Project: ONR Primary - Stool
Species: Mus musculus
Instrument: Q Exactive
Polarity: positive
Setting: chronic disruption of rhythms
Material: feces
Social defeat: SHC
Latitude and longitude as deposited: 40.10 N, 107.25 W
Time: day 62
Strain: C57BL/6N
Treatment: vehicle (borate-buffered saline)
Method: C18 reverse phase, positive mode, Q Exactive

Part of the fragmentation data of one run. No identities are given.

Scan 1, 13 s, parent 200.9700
84.960:12 102.970:2 116.988:4 134.999:27 135.999:2 144.983:3 153.009:12 162.994:25 163.994:2 172.978:12 182.961:1 190.988:100 191.989:7 200.973:23

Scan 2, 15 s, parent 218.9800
84.081:2 84.960:9 102.970:1 116.988:1 129.003:1 134.999:3 147.014:1 153.009:1 162.994:3 172.978:2 182.963:1 190.953:1 190.989:19 191.990:2 200.973:13 201.974:1 208.964:1 218.984:100

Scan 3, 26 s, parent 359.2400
60.056:17 70.065:72 84.081:20 86.096:6 112.087:25 114.066:5 140.082:5 141.102:7 157.108:15 168.113:6 175.119:7 183.124:26 211.120:6 229.129:14 246.156:45 269.185:5 342.214:8 359.244:100

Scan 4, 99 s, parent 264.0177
58.928:5 89.877:5 89.924:6 91.100:6 220.029:9 238.038:21 256.049:9 257.962:6 264.017:100

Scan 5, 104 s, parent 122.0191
60.987:2 62.929:2 72.937:5 78.997:3 80.945:2 90.947:2 93.070:3 97.008:28 99.003:3 116.966:12 120.023:2 122.019:100

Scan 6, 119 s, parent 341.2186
54.970:6 80.982:6 83.060:17 93.929:6 143.160:6 145.863:7 182.129:100 183.111:6 210.124:27

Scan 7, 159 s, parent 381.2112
82.989:4 120.081:4 155.043:53 165.819:5 223.943:5 268.126:100 271.790:5 381.215:99

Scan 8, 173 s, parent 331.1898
70.066:6 84.081:8 86.097:6 121.882:5 161.096:8 161.135:5 285.186:10 331.193:100

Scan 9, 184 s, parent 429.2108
70.065:4 83.990:3 86.097:11 115.124:3 120.081:3 177.955:3 198.052:16 316.127:100 405.227:3 411.234:5

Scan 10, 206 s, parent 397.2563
91.911:4 103.039:11 309.088:3 332.855:3 397.256:100

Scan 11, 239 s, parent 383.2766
65.057:5 91.913:7 338.234:6 383.278:100

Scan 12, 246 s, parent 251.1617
66.882:3 167.085:34 181.101:7 208.125:7 209.132:100

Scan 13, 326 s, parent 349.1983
67.055:8 112.841:5 116.929:5 335.763:6 349.198:100

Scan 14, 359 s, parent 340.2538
62.060:15 71.050:13 100.884:13 129.872:13 200.201:19 209.782:13 322.274:20 340.255:100

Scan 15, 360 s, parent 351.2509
81.070:4 105.070:5 122.997:4 123.005:15 135.116:4 195.204:4 209.264:4 351.251:100

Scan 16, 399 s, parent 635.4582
261.134:7 319.194:60 337.205:100 339.191:7 355.216:13 420.659:8

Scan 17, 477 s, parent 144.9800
62.929:17 103.956:14 121.966:100 144.982:3

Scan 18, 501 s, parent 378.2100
72.937:5 91.915:5 187.904:6 335.167:45 337.182:100 355.193:90

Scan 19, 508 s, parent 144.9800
62.929:20 80.940:1 103.956:14 121.966:100 144.982:3

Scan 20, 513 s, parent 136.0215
94.900:4 95.061:2 109.076:7 121.088:2 136.022:100

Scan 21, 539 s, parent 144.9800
62.929:19 103.956:14 121.966:100 144.982:3

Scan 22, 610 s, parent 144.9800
61.928:3 62.929:17 103.956:12 120.965:5 121.966:100

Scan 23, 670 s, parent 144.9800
57.038:1 62.929:17 62.977:1 103.955:13 121.966:100 144.982:2

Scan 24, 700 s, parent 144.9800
57.067:1 62.930:18 103.955:11 111.111:1 121.966:100 132.918:1 144.983:2

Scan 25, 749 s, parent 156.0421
72.937:38 74.097:19 83.930:6 90.948:16 113.964:54 114.967:7 131.974:31 132.959:9 142.967:21 149.156:6 156.042:100
